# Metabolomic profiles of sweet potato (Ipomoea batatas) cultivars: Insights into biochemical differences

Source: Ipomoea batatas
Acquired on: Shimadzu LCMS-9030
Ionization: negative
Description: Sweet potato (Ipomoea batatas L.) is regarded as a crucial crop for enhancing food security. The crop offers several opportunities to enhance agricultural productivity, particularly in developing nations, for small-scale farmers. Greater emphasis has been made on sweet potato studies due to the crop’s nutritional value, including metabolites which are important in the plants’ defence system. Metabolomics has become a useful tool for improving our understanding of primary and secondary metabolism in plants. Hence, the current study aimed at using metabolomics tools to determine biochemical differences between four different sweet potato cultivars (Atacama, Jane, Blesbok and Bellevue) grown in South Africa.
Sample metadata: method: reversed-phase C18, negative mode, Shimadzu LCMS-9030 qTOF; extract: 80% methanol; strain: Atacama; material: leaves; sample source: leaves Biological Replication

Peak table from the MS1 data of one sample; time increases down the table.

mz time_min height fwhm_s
522.111 3.70 1.1e3 7
365.052 3.70 2.5e3 5
901.239 3.70 1.1e3 5
601.174 3.70 1.0e3 1
206.082 3.70 2.2e3 4
967.241 3.70 2.0e3 5
779.205 3.70 1.9e3 4
997.249 3.70 1.6e3 3
897.177 3.70 1.1e3 2
737.139 3.70 1.0e3 6
998.217 3.71 3.8e3 11
993.252 3.71 1.9e3 4
281.139 3.71 1.7e3 4
931.220 3.71 1.4e3 4
623.162 3.71 1.2e3 5
875.104 3.71 9.9e2 2
723.115 3.71 2.9e3 4
980.237 3.71 1.9e3 4
465.104 3.71 1.7e3 5
411.100 3.71 1.5e3 4
283.086 3.71 1.5e3 6
630.094 3.71 1.5e3 5
876.223 3.71 1.4e3 3
981.252 3.71 2.6e3 5
521.130 3.71 2.3e3 5
469.137 3.71 1.5e3 3
385.115 3.72 4.2e3 5
601.165 3.72 1.7e3 2
427.126 3.72 1.6e3 8
564.240 3.72 1.6e3 4
874.106 3.72 1.5e3 4
413.111 3.72 1.3e3 4
436.047 3.72 1.3e3 4
587.105 3.72 1.2e3 6
900.230 3.72 1.0e3 9
664.128 3.72 1.0e3 4
563.179 3.72 1.0e3 4
979.235 3.72 3.1e3 5
375.131 3.72 2.8e3 4
563.142 3.72 2.7e3 6
709.143 3.72 2.0e3 5
338.096 3.72 1.7e3 4
977.202 3.73 3.6e3 5
491.121 3.73 2.8e3 4
895.202 3.73 2.1e3 6
963.241 3.73 1.9e3 4
247.082 3.73 1.8e3 3
601.172 3.73 1.6e3 2
575.018 3.73 1.4e3 3
713.161 3.73 1.4e3 4
864.156 3.73 1.3e3 4
763.167 3.73 1.2e3 5
585.183 3.73 1.2e3 3
261.134 3.73 1.0e3 4
421.136 3.73 3.0e3 4
421.165 3.73 2.8e3 6
873.101 3.73 2.3e3 4
547.631 3.73 1.9e3 4
517.151 3.73 1.3e3 3
724.120 3.73 1.3e3 4
463.255 3.73 1.3e3 4
420.581 3.73 1.1e3 4
676.149 3.73 1.0e3 5
643.103 3.73 1.0e3 3
563.236 3.73 4.0e3 4
596.137 3.73 1.8e3 5
495.178 3.73 1.7e3 4
389.179 3.73 1.6e3 3
359.078 3.73 1.5e3 4
495.246 3.73 1.2e3 4
659.128 3.73 1.2e3 4
435.102 3.73 1.2e3 2
481.175 3.73 1.0e3 4
667.151 3.74 2.6e3 6
707.126 3.74 2.2e3 5
441.142 3.74 1.9e3 3
634.125 3.74 1.7e3 6
844.176 3.74 1.6e3 2
525.096 3.74 1.4e3 1
850.199 3.74 1.4e3 4
217.108 3.74 1.2e3 4
429.178 3.74 9.9e2 4
757.165 3.74 9.7e2 4
509.088 3.74 1.9e3 5
601.124 3.74 1.3e3 3
485.131 3.74 3.2e3 3
365.091 3.74 2.4e3 4
978.206 3.74 1.8e3 6
717.144 3.74 1.5e3 2
982.255 3.74 1.3e3 5
625.309 3.74 1.2e3 2
593.152 3.74 1.1e3 5
521.098 3.74 1.0e3 5
394.060 3.74 9.7e2 3
602.123 3.74 9.7e2 1
666.648 3.75 2.3e3 8
389.179 3.75 1.6e3 3
961.219 3.75 1.3e3 5
604.135 3.75 1.3e3 2
809.492 3.75 1.2e3 2
